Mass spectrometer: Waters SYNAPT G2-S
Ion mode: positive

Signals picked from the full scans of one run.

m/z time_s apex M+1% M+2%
199.108 72 8.1e3 - -
175.108 72 7.9e3 - -
209.128 72 6.2e3 - -
160.097 72 5.9e3 - -
215.139 72 4.7e3 12 -
115.087 72 4.4e3 - -
255.074 72 3.9e3 - -
171.113 72 2.6e3 - -
382.149 72 2.5e3 25 -
313.150 72 2.3e3 - -
302.067 72 1.9e3 - -
212.053 72 1.7e3 - -
146.060 72 1.6e3 - -
129.103 72 1.5e3 - -
242.114 72 1.4e3 - -
453.080 72 1.3e3 - -
204.123 72 1.1e3 - -
139.087 72 1.1e3 - -
198.088 72 1.1e3 - -
432.150 72 9.2e2 - -
237.086 72 8.2e2 - -
365.134 72 4.7e2 - -
271.079 72 4.1e2 - -
172.061 72 4.1e2 - -
311.133 72 3.9e2 - -
319.067 72 3.8e2 - -
198.076 73 6.3e3 - -
152.035 73 4.0e3 - -
147.046 73 3.2e3 - -
137.060 73 2.8e3 - -
156.113 73 2.6e3 - -
230.139 73 2.3e3 18 -
152.057 73 2.2e3 - -
158.118 73 2.0e3 - -
347.156 73 1.9e3 - -
483.122 73 1.6e3 - -
179.070 73 1.4e3 - -
202.118 73 9.5e2 - -
230.077 73 8.0e2 - -
501.231 73 7.7e2 - -
197.081 73 7.1e2 - -
167.071 73 6.9e2 - -
284.124 73 6.7e2 - -
233.092 73 5.0e2 - -
283.090 73 4.8e2 - -
145.050 74 7.2e3 - -
265.086 74 7.1e3 - -
222.079 74 6.0e3 - -
205.053 74 5.7e3 - -
184.109 74 3.5e3 - -
353.085 74 3.2e3 - -
100.076 74 2.1e3 - -
219.080 74 2.1e3 - -
191.082 74 1.7e3 - -
218.102 74 1.6e3 - -
114.055 74 9.4e2 - -
230.113 75 5.5e3 - -
237.124 75 4.4e3 - -
301.139 75 4.2e3 - -
343.161 75 3.0e3 - -
255.145 75 2.4e3 - -
214.107 75 2.2e3 - -
169.050 75 1.9e3 - -
171.076 75 1.4e3 - -
240.123 75 9.8e2 - -
477.740 75 8.3e2 - -
299.135 75 8.2e2 - -
128.071 76 8.2e3 - -
212.103 76 8.0e3 - -
122.025 76 7.9e3 - -
175.087 76 7.1e3 15 -
173.092 76 6.9e3 - -
240.036 76 5.4e3 - -
232.129 76 5.2e3 - -
127.087 76 5.0e3 - -
166.098 76 2.1e3 - -
149.071 76 1.8e3 - -
262.018 76 1.7e3 - -
169.061 76 1.2e3 - -
119.016 76 9.8e2 - -
146.028 76 7.9e2 - -
321.080 76 7.1e2 - -
389.165 76 5.6e2 - -
260.149 77 8.2e3 - -
184.097 77 7.8e3 - -
456.207 77 5.2e3 22 -
289.049 77 3.4e3 - -
243.044 77 3.2e3 - -
168.066 77 3.2e3 - -
307.059 77 3.0e3 - -
271.038 77 1.5e3 - -
214.017 77 1.3e3 - -
600.263 77 1.3e3 - -
261.054 77 1.0e3 - -
478.191 77 4.9e2 - -
140.071 78 8.8e3 - -
414.197 78 1.8e3 - -
186.021 78 1.6e3 - -
183.075 78 1.5e3 - -
207.116 78 1.4e3 - -
185.129 78 1.0e3 - -
243.097 78 7.2e2 - -
328.151 78 6.6e2 - -
290.123 78 4.9e2 - -
314.171 78 4.0e2 - -
226.069 79 4.3e3 - -
162.022 79 4.2e3 - -
121.065 79 1.5e3 - -
339.069 79 1.2e3 - -
219.043 79 1.1e3 - -
142.123 79 1.0e3 - -
315.167 79 6.6e2 - -
126.022 79 6.1e2 - -
198.076 80 8.4e3 - -
195.077 80 6.5e3 - -
160.077 80 6.4e3 - -
162.055 80 5.6e3 16 -
293.114 80 3.8e3 - -
188.092 80 3.1e3 - -
160.097 80 2.6e3 - -
134.060 80 2.0e3 - -
228.086 80 1.9e3 - -
289.089 80 1.9e3 - -
119.050 80 1.8e3 - -
269.111 80 8.1e2 - -
123.056 80 7.5e2 - -
270.145 80 6.8e2 - -
200.128 80 5.8e2 - -
226.119 81 7.1e3 - -
265.085 81 7.0e3 - -
174.149 81 6.9e3 - -
272.124 81 5.1e3 - -
187.108 81 4.9e3 - -
399.127 81 4.2e3 - -
296.160 81 3.9e3 - -
137.060 81 3.4e3 - -
220.063 81 3.3e3 - -
147.045 81 2.7e3 - -
244.129 81 2.5e3 - -
219.079 81 2.1e3 - -
179.071 81 1.8e3 - -
392.155 81 1.6e3 - -
241.083 81 9.3e2 - -
252.088 81 8.1e2 - -
199.144 81 5.8e2 - -
251.102 83 5.8e3 - -
167.081 83 5.3e3 - -
175.108 83 5.0e3 - -
584.267 83 4.7e3 - -
139.087 83 3.5e3 - -
201.073 83 3.4e3 - -
286.176 83 3.3e3 - -
185.093 83 3.2e3 - -
241.119 83 3.0e3 - -
171.113 83 2.9e3 - -
130.087 83 2.6e3 - -
191.082 83 2.4e3 - -
129.103 83 2.3e3 - -
194.081 83 2.1e3 - -
197.093 83 1.8e3 - -
177.055 83 1.7e3 - -
247.075 83 1.6e3 - -
109.029 83 1.4e3 - -
165.067 83 9.6e2 - -
329.145 83 8.3e2 - -
351.120 83 8.2e2 - -
176.071 83 7.5e2 - -
282.146 84 8.7e3 - -
136.062 84 7.7e3 - -
196.097 84 6.3e3 - -
511.251 84 5.8e3 - -
210.076 84 5.5e3 - -
178.087 84 3.7e3 - -
216.087 84 3.4e3 - -
167.071 84 3.4e3 - -
310.176 84 3.3e3 23 -
174.092 84 3.2e3 - -
198.113 84 2.1e3 - -
125.071 84 1.8e3 - -
144.047 84 1.5e3 - -
331.150 84 1.2e3 - -
270.095 84 1.1e3 - -
300.118 84 9.6e2 - -
177.066 84 9.0e2 - -
302.171 85 8.6e3 - -
268.165 85 6.2e3 - -
598.283 85 5.3e3 - -
170.081 85 4.4e3 - -
118.087 85 3.6e3 - -
198.123 85 3.2e3 - -
272.112 85 3.0e3 - -
301.085 85 2.8e3 - -
284.159 85 2.6e3 - -
162.022 85 2.5e3 - -
280.166 85 2.0e3 - -
332.169 85 1.9e3 - -
383.192 85 1.7e3 - -
168.102 85 1.6e3 - -
271.075 85 1.6e3 - -
174.058 85 8.2e2 - -
